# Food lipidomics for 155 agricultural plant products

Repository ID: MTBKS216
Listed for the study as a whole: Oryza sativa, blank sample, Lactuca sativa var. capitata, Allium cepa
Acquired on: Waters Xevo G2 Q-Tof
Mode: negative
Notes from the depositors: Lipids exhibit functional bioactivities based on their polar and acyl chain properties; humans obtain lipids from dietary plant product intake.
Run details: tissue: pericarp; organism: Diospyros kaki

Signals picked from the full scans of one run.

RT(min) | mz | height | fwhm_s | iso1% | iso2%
7.90 | 751.648 | 1.8e2 | 1 | - | -
7.90 | 148.051 | 1.3e2 | 3 | - | -
7.90 | 695.471 | 4.6e2 | 1 | - | -
7.90 | 136.054 | 2.0e2 | 4 | - | -
7.90 | 187.942 | 1.8e2 | 2 | - | -
7.91 | 1239.928 | 3.6e2 | 2 | 51 | -
7.91 | 144.883 | 2.6e2 | 1 | - | -
7.92 | 159.980 | 3.2e2 | 3 | - | -
7.92 | 142.883 | 3.5e2 | 2 | - | -
7.92 | 699.496 | 2.1e2 | 2 | - | -
7.93 | 146.966 | 2.8e2 | 5 | - | -
7.93 | 123.055 | 2.0e2 | 4 | - | -
7.93 | 1240.909 | 1.7e2 | 2 | - | -
7.93 | 162.895 | 1.4e2 | 3 | - | -
7.95 | 219.851 | 3.6e2 | 3 | - | -
7.95 | 669.449 | 2.8e2 | 2 | - | -
7.95 | 691.434 | 1.1e2 | 2 | - | -
7.95 | 144.919 | 2.4e2 | 2 | - | -
7.96 | 300.205 | 1.4e2 | 3 | - | -
7.97 | 320.721 | 5.0e2 | 2 | - | -
7.97 | 344.187 | 1.4e2 | 4 | - | -
7.97 | 669.460 | 3.0e2 | 3 | - | -
7.98 | 671.475 | 2.1e2 | 2 | - | -
7.98 | 1265.946 | 1.2e2 | 4 | - | -
7.98 | 107.024 | 1.1e2 | 3 | - | -
7.99 | 106.042 | 1.5e2 | 2 | - | -
7.99 | 182.836 | 1.3e2 | 1 | - | -
7.99 | 199.807 | 4.5e2 | 3 | - | -
7.99 | 144.885 | 2.9e2 | 3 | - | -
7.99 | 691.422 | 2.5e2 | 1 | - | -
7.99 | 243.955 | 1.7e2 | 2 | - | -
8.00 | 195.810 | 4.0e2 | 2 | - | -
8.00 | 179.862 | 2.5e2 | 3 | - | -
8.00 | 693.467 | 1.6e2 | 3 | - | -
8.00 | 159.979 | 1.4e2 | 4 | - | -
8.00 | 102.935 | 1.4e2 | 4 | - | -
8.01 | 199.803 | 3.0e2 | 2 | - | -
8.01 | 257.821 | 2.6e2 | 4 | - | -
8.01 | 219.846 | 3.6e2 | 4 | - | -
8.02 | 181.937 | 1.1e2 | 3 | - | -
8.02 | 669.451 | 4.3e2 | 4 | - | -
8.02 | 300.201 | 1.8e2 | 2 | - | -
8.02 | 142.889 | 2.8e2 | 1 | - | -
8.03 | 197.808 | 4.6e2 | 2 | - | -
8.03 | 101.934 | 2.7e2 | 1 | - | -
8.03 | 695.476 | 2.4e2 | 2 | - | -
8.04 | 288.757 | 1.5e2 | 2 | - | -
8.04 | 324.714 | 2.1e2 | 3 | - | -
8.04 | 142.881 | 2.6e2 | 2 | - | -
8.05 | 221.855 | 2.6e2 | 2 | - | -
8.05 | 106.041 | 1.5e2 | 2 | - | -
8.06 | 110.044 | 1.6e2 | 4 | - | -
8.07 | 299.205 | 5.0e2 | 1 | - | -
8.07 | 669.459 | 2.6e2 | 3 | - | -
8.08 | 243.902 | 4.0e2 | 1 | - | -
8.08 | 136.891 | 1.4e2 | 2 | - | -
8.08 | 318.721 | 1.3e2 | 3 | - | -
8.08 | 671.471 | 3.7e2 | 4 | - | -
8.08 | 199.805 | 2.7e2 | 2 | - | -
8.08 | 319.229 | 1.7e2 | 2 | - | -
8.08 | 162.899 | 1.0e2 | 2 | - | -
8.09 | 693.445 | 2.4e2 | 2 | - | -
8.09 | 1269.983 | 1.2e2 | 2 | - | -
8.09 | 324.717 | 3.0e2 | 3 | - | -
8.09 | 106.041 | 1.9e2 | 3 | - | -
8.09 | 195.815 | 4.6e2 | 3 | - | -
8.09 | 119.948 | 1.6e2 | 2 | - | -
8.10 | 216.877 | 1.3e2 | 2 | - | -
8.10 | 159.982 | 3.8e2 | 3 | - | -
8.10 | 160.840 | 1.0e2 | 2 | - | -
8.12 | 669.436 | 3.7e2 | 2 | - | -
8.12 | 695.471 | 3.1e2 | 4 | 49 | -
8.12 | 1267.968 | 1.6e2 | 3 | - | -
8.12 | 672.476 | 1.2e2 | 2 | - | -
8.12 | 257.820 | 2.0e2 | 2 | - | -
8.13 | 670.458 | 1.3e2 | 2 | - | -
8.14 | 199.802 | 1.6e2 | 3 | - | -
8.15 | 671.467 | 2.9e2 | 2 | - | -
8.15 | 1268.981 | 2.5e2 | 2 | - | -
8.16 | 699.497 | 2.3e2 | 3 | - | -
8.16 | 115.922 | 2.0e2 | 4 | - | -
8.16 | 197.804 | 4.7e2 | 1 | - | -
8.16 | 142.881 | 3.1e2 | 2 | - | -
8.16 | 136.056 | 2.1e2 | 2 | - | -
8.16 | 146.962 | 2.1e2 | 2 | - | -
8.17 | 121.044 | 2.9e2 | 2 | - | -
8.17 | 119.948 | 1.3e2 | 3 | - | -
8.18 | 322.715 | 3.7e2 | 4 | - | -
8.18 | 107.028 | 3.3e2 | 2 | - | -
8.18 | 134.032 | 2.6e2 | 2 | - | -
8.18 | 142.886 | 1.5e2 | 2 | - | -
8.18 | 145.054 | 1.1e2 | 1 | - | -
8.19 | 197.808 | 4.2e2 | 3 | - | -
8.19 | 243.892 | 2.3e2 | 1 | - | -
8.19 | 670.474 | 1.5e2 | 3 | - | -
8.19 | 146.968 | 2.6e2 | 2 | - | -
8.20 | 219.845 | 4.3e2 | 2 | - | -
8.20 | 159.979 | 2.9e2 | 5 | - | -
8.20 | 670.461 | 1.8e2 | 3 | - | -
8.20 | 243.953 | 1.8e2 | 2 | - | -
8.20 | 123.059 | 1.6e2 | 2 | - | -
8.21 | 197.812 | 4.4e2 | 5 | - | -
8.21 | 122.035 | 1.6e2 | 5 | - | -
8.21 | 320.717 | 3.9e2 | 2 | - | -
8.21 | 130.040 | 1.6e2 | 2 | - | -
8.22 | 142.882 | 4.2e2 | 3 | - | -
8.22 | 102.931 | 1.4e2 | 2 | - | -
8.22 | 245.904 | 1.1e2 | 3 | - | -
8.23 | 255.824 | 2.7e2 | 2 | - | -
8.23 | 138.021 | 1.7e2 | 2 | - | -
8.23 | 160.895 | 1.1e2 | 1 | - | -
8.23 | 324.713 | 2.3e2 | 4 | - | -
8.24 | 243.905 | 2.7e2 | 2 | - | -
8.24 | 148.052 | 1.6e2 | 2 | - | -
8.24 | 901.694 | 1.1e2 | 2 | - | -
8.24 | 139.006 | 2.2e2 | 3 | - | -
8.24 | 199.807 | 2.0e2 | 5 | - | -
8.24 | 107.026 | 1.3e2 | 2 | - | -
8.24 | 160.846 | 1.1e2 | 3 | - | -
8.24 | 807.731 | 2.3e2 | 4 | - | -
8.24 | 257.816 | 1.8e2 | 5 | - | -
8.25 | 101.933 | 2.2e2 | 1 | - | -
8.25 | 318.720 | 2.4e2 | 1 | - | -
8.25 | 300.207 | 2.0e2 | 1 | - | -
8.25 | 645.450 | 1.4e2 | 3 | - | -
8.26 | 221.841 | 3.7e2 | 3 | - | -
8.26 | 134.034 | 1.6e2 | 5 | - | -
8.26 | 146.880 | 1.4e2 | 1 | - | -
8.26 | 219.849 | 4.4e2 | 5 | - | -
8.26 | 1243.958 | 1.6e2 | 2 | - | -
8.26 | 144.926 | 1.4e2 | 3 | - | -
8.26 | 693.445 | 1.1e2 | 2 | - | -
8.27 | 696.473 | 3.5e2 | 2 | - | -
8.27 | 199.808 | 1.8e2 | 3 | - | -
8.27 | 144.882 | 3.2e2 | 3 | - | -
8.27 | 153.870 | 2.8e2 | 1 | - | -
8.27 | 162.839 | 3.8e2 | 2 | - | -
8.27 | 101.932 | 1.9e2 | 2 | - | -
8.28 | 109.041 | 4.9e2 | 5 | - | -
8.28 | 123.057 | 1.3e2 | 2 | - | -
8.29 | 485.287 | 3.0e2 | 2 | - | -
8.29 | 695.468 | 2.7e2 | 3 | - | -
8.29 | 107.028 | 1.5e2 | 2 | - | -
8.29 | 1243.977 | 1.1e2 | 2 | - | -
8.29 | 1245.974 | 1.2e2 | 3 | - | -
8.30 | 754.443 | 1.5e2 | 3 | - | -
8.31 | 119.947 | 2.8e2 | 1 | - | -
8.32 | 146.965 | 2.8e2 | 2 | - | -
8.32 | 255.825 | 2.1e2 | 3 | - | -
8.32 | 320.716 | 4.3e2 | 2 | - | -
8.32 | 130.042 | 1.2e2 | 2 | - | -
8.33 | 182.841 | 1.1e2 | 2 | - | -
8.34 | 261.891 | 2.8e2 | 2 | - | -
8.34 | 167.875 | 1.3e2 | 3 | - | -
8.34 | 322.709 | 3.9e2 | 3 | - | -
8.35 | 286.757 | 1.6e2 | 1 | - | -
8.36 | 221.846 | 2.2e2 | 3 | - | -
8.36 | 119.027 | 1.2e2 | 1 | - | -
8.36 | 671.454 | 3.2e2 | 4 | - | -
8.36 | 320.714 | 3.1e2 | 2 | - | -
8.36 | 159.980 | 1.8e2 | 2 | - | -
8.36 | 344.185 | 1.3e2 | 2 | - | -
8.36 | 107.024 | 1.3e2 | 4 | - | -
8.37 | 221.836 | 1.9e2 | 2 | - | -
8.37 | 1269.974 | 1.2e2 | 2 | - | -
8.38 | 123.056 | 3.2e2 | 2 | - | -
8.38 | 200.859 | 2.5e2 | 2 | - | -
8.38 | 672.466 | 2.2e2 | 3 | - | -
8.38 | 199.803 | 1.9e2 | 4 | - | -
8.38 | 144.883 | 4.2e2 | 6 | - | -
8.38 | 144.922 | 2.6e2 | 2 | - | -
8.38 | 671.468 | 2.5e2 | 1 | - | -
8.39 | 137.036 | 1.6e2 | 6 | - | -
8.39 | 219.843 | 4.0e2 | 2 | - | -
8.39 | 106.042 | 2.3e2 | 1 | - | -
8.40 | 257.822 | 1.5e2 | 2 | - | -
8.40 | 695.472 | 4.6e2 | 2 | - | -
8.40 | 693.452 | 2.1e2 | 3 | - | -
8.40 | 121.040 | 1.8e2 | 2 | - | -
8.41 | 159.976 | 1.6e2 | 2 | - | -
8.41 | 191.857 | 1.8e2 | 2 | - | -
8.41 | 669.439 | 3.2e2 | 2 | - | -
8.41 | 101.937 | 2.4e2 | 1 | - | -
8.42 | 142.884 | 3.7e2 | 1 | - | -
8.42 | 146.878 | 1.9e2 | 3 | - | -
8.42 | 101.933 | 1.5e2 | 5 | - | -
8.42 | 671.468 | 3.0e2 | 2 | - | -
8.42 | 697.489 | 2.1e2 | 3 | - | -
8.42 | 216.881 | 1.2e2 | 3 | - | -
8.43 | 137.010 | 1.2e2 | 3 | - | -
8.43 | 134.039 | 1.7e2 | 2 | - | -
8.43 | 139.054 | 1.7e2 | 2 | - | -
8.45 | 162.894 | 2.1e2 | 2 | - | -
8.45 | 243.899 | 1.9e2 | 1 | - | -
8.45 | 130.992 | 1.0e2 | 3 | - | -
8.46 | 485.279 | 1.1e2 | 3 | - | -
8.46 | 199.803 | 3.3e2 | 2 | - | -
8.46 | 146.967 | 3.5e2 | 4 | - | -
8.46 | 200.857 | 2.4e2 | 2 | - | -
8.47 | 322.716 | 4.1e2 | 4 | - | -
8.47 | 671.469 | 2.5e2 | 3 | - | -
8.47 | 160.893 | 1.3e2 | 2 | - | -
8.48 | 160.056 | 1.6e2 | 4 | - | -
8.48 | 159.975 | 2.6e2 | 2 | - | -
8.48 | 257.823 | 1.8e2 | 4 | - | -
8.48 | 109.039 | 4.8e2 | 3 | - | -
8.48 | 187.944 | 2.3e2 | 2 | - | -
8.49 | 146.880 | 1.7e2 | 3 | - | -
8.49 | 101.935 | 1.5e2 | 3 | - | -
8.50 | 697.480 | 2.6e2 | 2 | - | -
8.50 | 107.024 | 1.2e2 | 1 | - | -
8.51 | 162.842 | 1.3e2 | 2 | - | -
8.51 | 150.070 | 1.1e2 | 3 | - | -
8.52 | 195.810 | 4.9e2 | 6 | - | -
8.53 | 144.880 | 3.4e2 | 1 | - | -
8.53 | 159.975 | 2.6e2 | 1 | - | -
8.53 | 160.895 | 1.5e2 | 2 | - | -
8.53 | 142.882 | 3.9e2 | 1 | - | -
8.54 | 695.461 | 2.8e2 | 2 | - | -
8.54 | 187.946 | 2.2e2 | 3 | - | -
8.54 | 137.036 | 1.8e2 | 1 | - | -
8.55 | 182.833 | 1.6e2 | 2 | - | -
8.55 | 138.022 | 1.1e2 | 3 | - | -
8.55 | 806.708 | 2.5e2 | 3 | - | -
8.55 | 216.874 | 1.5e2 | 1 | - | -
8.56 | 245.955 | 1.0e2 | 2 | - | -
8.56 | 197.807 | 4.2e2 | 3 | - | -
8.56 | 805.725 | 3.5e2 | 2 | - | -
8.56 | 322.711 | 3.4e2 | 4 | - | -
8.56 | 119.945 | 1.6e2 | 4 | - | -
8.56 | 158.889 | 1.1e2 | 3 | - | -
8.56 | 243.955 | 2.2e2 | 1 | - | -
8.56 | 139.007 | 1.4e2 | 3 | - | -
8.56 | 258.898 | 1.0e2 | 1 | - | -
8.57 | 695.472 | 2.5e2 | 2 | - | -
8.57 | 133.015 | 1.2e2 | 6 | - | -
8.57 | 119.025 | 1.0e2 | 1 | - | -
8.57 | 671.476 | 2.4e2 | 2 | - | -
8.57 | 134.895 | 1.9e2 | 3 | - | -
8.58 | 669.465 | 3.7e2 | 2 | - | -
8.58 | 221.843 | 2.8e2 | 2 | - | -
8.58 | 319.228 | 2.2e2 | 3 | - | -
8.58 | 148.053 | 1.1e2 | 1 | - | -
8.58 | 695.464 | 3.3e2 | 2 | - | -
8.58 | 134.035 | 2.9e2 | 2 | - | -
8.58 | 257.824 | 2.3e2 | 3 | - | -
8.58 | 430.631 | 1.4e2 | 3 | - | -
8.58 | 245.893 | 1.0e2 | 2 | - | -
8.59 | 263.889 | 2.2e2 | 2 | - | -
8.59 | 669.455 | 2.0e2 | 2 | - | -
8.59 | 199.802 | 1.6e2 | 2 | - | -
8.59 | 806.720 | 1.3e2 | 1 | - | -
8.59 | 320.713 | 2.5e2 | 2 | - | -
8.59 | 691.442 | 2.1e2 | 3 | - | -
8.60 | 136.050 | 2.9e2 | 1 | - | -
8.60 | 174.953 | 1.0e2 | 2 | - | -
8.60 | 195.810 | 3.6e2 | 3 | - | -
8.60 | 695.477 | 3.5e2 | 2 | - | -
8.61 | 669.442 | 2.7e2 | 1 | - | -
8.61 | 116.928 | 1.8e2 | 2 | - | -
8.61 | 123.055 | 1.7e2 | 4 | - | -
8.61 | 182.836 | 1.2e2 | 2 | - | -
8.61 | 133.015 | 1.2e2 | 6 | - | -
8.61 | 219.847 | 4.1e2 | 5 | - | -
8.61 | 199.810 | 2.2e2 | 2 | - | -
8.62 | 322.717 | 3.1e2 | 4 | - | -
8.62 | 144.884 | 2.6e2 | 3 | - | -
8.62 | 131.037 | 1.1e2 | 2 | - | -
8.63 | 162.895 | 1.1e2 | 4 | - | -
8.64 | 671.468 | 2.0e2 | 2 | - | -
8.64 | 324.716 | 1.5e2 | 4 | - | -
8.64 | 137.036 | 1.3e2 | 3 | - | -
8.65 | 148.049 | 1.4e2 | 2 | - | -
8.65 | 833.730 | 1.1e2 | 2 | - | -
8.65 | 101.934 | 3.0e2 | 4 | - | -
8.65 | 187.944 | 1.8e2 | 6 | - | -
8.66 | 102.935 | 1.1e2 | 4 | - | -
8.66 | 144.883 | 4.4e2 | 1 | - | -
8.67 | 157.053 | 2.5e2 | 2 | - | -
8.67 | 134.038 | 1.9e2 | 3 | - | -
8.67 | 257.820 | 1.7e2 | 4 | - | -
8.68 | 146.963 | 2.8e2 | 3 | - | -
8.68 | 322.722 | 2.5e2 | 2 | - | -
8.68 | 261.894 | 1.4e2 | 2 | - | -
8.69 | 199.807 | 2.0e2 | 3 | - | -
8.69 | 121.037 | 2.0e2 | 4 | - | -
8.69 | 197.806 | 4.3e2 | 7 | - | -
8.69 | 834.740 | 3.6e2 | 2 | - | -
8.69 | 199.802 | 3.1e2 | 4 | - | -
8.70 | 299.199 | 4.6e2 | 3 | - | -
8.70 | 320.716 | 3.7e2 | 1 | - | -
8.70 | 255.815 | 2.0e2 | 2 | - | -
8.70 | 195.808 | 5.1e2 | 2 | - | -
8.70 | 138.022 | 1.4e2 | 2 | - | -
8.71 | 113.000 | 1.3e2 | 2 | - | -
8.71 | 219.848 | 4.2e2 | 2 | - | -
8.71 | 134.032 | 2.2e2 | 2 | - | -
8.71 | 133.042 | 2.1e2 | 1 | - | -
8.72 | 671.477 | 1.5e2 | 2 | - | -
8.72 | 148.051 | 1.4e2 | 2 | - | -
8.72 | 110.040 | 1.0e2 | 2 | - | -
8.72 | 299.205 | 3.7e2 | 2 | - | -
8.72 | 324.720 | 1.7e2 | 2 | - | -
8.72 | 286.756 | 1.3e2 | 2 | - | -
8.72 | 134.899 | 1.2e2 | 2 | - | -
8.72 | 201.959 | 1.2e2 | 2 | - | -
8.73 | 221.848 | 2.3e2 | 2 | - | -
8.73 | 106.041 | 1.9e2 | 2 | - | -
8.74 | 127.050 | 1.2e2 | 3 | - | -
8.74 | 187.941 | 1.1e2 | 1 | - | -
8.74 | 320.715 | 2.9e2 | 1 | - | -
8.74 | 144.924 | 1.8e2 | 5 | - | -
8.74 | 160.848 | 1.3e2 | 3 | - | -
8.75 | 319.234 | 1.0e2 | 2 | - | -
8.75 | 299.199 | 4.5e2 | 1 | - | -
8.76 | 204.939 | 1.4e2 | 2 | - | -
8.76 | 673.483 | 1.0e2 | 2 | - | -
8.77 | 322.715 | 3.5e2 | 3 | - | -
8.77 | 671.469 | 1.4e2 | 2 | - | -
8.77 | 110.034 | 1.1e2 | 2 | - | -
8.78 | 142.880 | 2.0e2 | 2 | - | -
8.79 | 216.874 | 2.6e2 | 2 | - | -
8.79 | 106.041 | 2.0e2 | 2 | - | -
8.80 | 139.008 | 2.7e2 | 1 | - | -
8.80 | 300.206 | 1.8e2 | 2 | - | -
8.80 | 344.183 | 1.2e2 | 2 | - | -
8.80 | 169.879 | 9.9e1 | 4 | - | -
8.80 | 159.980 | 1.7e2 | 1 | - | -
8.81 | 199.800 | 1.7e2 | 2 | - | -
8.81 | 245.952 | 3.8e2 | 2 | - | -
8.81 | 670.467 | 1.4e2 | 2 | - | -
8.82 | 243.950 | 1.8e2 | 2 | - | -
8.82 | 197.804 | 2.9e2 | 2 | - | -
8.82 | 123.054 | 1.6e2 | 4 | - | -
8.82 | 219.852 | 3.7e2 | 2 | - | -
8.82 | 199.808 | 2.0e2 | 2 | - | -
8.82 | 138.021 | 1.6e2 | 4 | - | -
8.83 | 137.027 | 3.8e2 | 1 | - | -
8.83 | 150.067 | 1.3e2 | 1 | - | -
8.83 | 101.935 | 1.6e2 | 6 | - | -
8.84 | 322.722 | 2.3e2 | 2 | - | -
8.84 | 144.883 | 4.6e2 | 1 | - | -
8.84 | 146.965 | 3.9e2 | 4 | - | -
8.84 | 286.757 | 1.9e2 | 1 | - | -
8.85 | 693.446 | 1.1e2 | 3 | - | -
8.85 | 102.931 | 1.0e2 | 2 | - | -
8.85 | 357.881 | 1.0e2 | 2 | - | -
8.85 | 197.812 | 4.0e2 | 2 | - | -
8.85 | 243.904 | 3.3e2 | 3 | - | -
8.85 | 324.710 | 1.4e2 | 2 | - | -
8.86 | 130.039 | 2.5e2 | 1 | - | -
8.86 | 136.051 | 2.0e2 | 4 | - | -
8.86 | 122.034 | 1.9e2 | 2 | - | -
8.86 | 324.716 | 1.6e2 | 2 | - | -
8.87 | 695.472 | 2.5e2 | 2 | - | -
8.87 | 671.480 | 2.2e2 | 2 | - | -
8.87 | 106.039 | 1.6e2 | 3 | - | -
8.87 | 243.949 | 1.3e2 | 2 | - | -
8.87 | 671.465 | 1.8e2 | 3 | - | -
8.87 | 182.839 | 1.5e2 | 3 | - | -
8.87 | 181.939 | 1.4e2 | 2 | - | -
8.87 | 162.895 | 9.9e1 | 4 | - | -
8.88 | 144.882 | 4.6e2 | 2 | - | -
8.88 | 669.456 | 4.1e2 | 3 | - | -
8.89 | 137.038 | 1.8e2 | 1 | - | -
8.90 | 219.850 | 3.9e2 | 3 | - | -
8.90 | 320.717 | 2.7e2 | 7 | - | -
8.90 | 101.932 | 2.7e2 | 2 | - | -
8.90 | 696.472 | 2.0e2 | 2 | - | -
8.90 | 120.057 | 1.6e2 | 2 | - | -
8.90 | 430.626 | 2.0e2 | 2 | - | -
8.90 | 245.896 | 1.5e2 | 1 | - | -
8.90 | 286.757 | 1.9e2 | 2 | - | -
8.91 | 107.026 | 1.8e2 | 5 | - | -
8.91 | 119.950 | 1.3e2 | 2 | - | -
8.92 | 145.053 | 2.8e2 | 1 | - | -
8.92 | 695.489 | 2.0e2 | 2 | - | -
8.92 | 697.478 | 1.2e2 | 3 | - | -
8.92 | 221.848 | 1.7e2 | 3 | - | -
8.93 | 133.017 | 1.5e2 | 2 | - | -
8.93 | 106.042 | 1.3e2 | 2 | - | -
8.94 | 671.469 | 2.4e2 | 2 | - | -
8.94 | 261.900 | 1.3e2 | 2 | - | -
8.95 | 101.935 | 1.8e2 | 2 | - | -
8.95 | 671.455 | 3.3e2 | 1 | - | -
8.95 | 320.711 | 2.8e2 | 2 | - | -
8.95 | 197.812 | 4.4e2 | 4 | - | -
8.95 | 199.807 | 3.6e2 | 2 | - | -
8.96 | 195.813 | 4.1e2 | 2 | - | -
8.96 | 669.460 | 2.5e2 | 3 | 28 | -
8.96 | 226.903 | 2.2e2 | 2 | - | -
8.96 | 485.284 | 1.8e2 | 2 | - | -
8.96 | 134.036 | 1.8e2 | 2 | - | -
8.97 | 142.885 | 2.0e2 | 4 | - | -
8.97 | 142.881 | 3.4e2 | 2 | - | -
8.97 | 160.893 | 2.0e2 | 1 | - | -
8.97 | 123.052 | 1.5e2 | 1 | - | -
8.98 | 243.954 | 1.6e2 | 1 | - | -
8.98 | 134.898 | 1.4e2 | 3 | - | -
8.98 | 119.951 | 1.0e2 | 1 | - | -
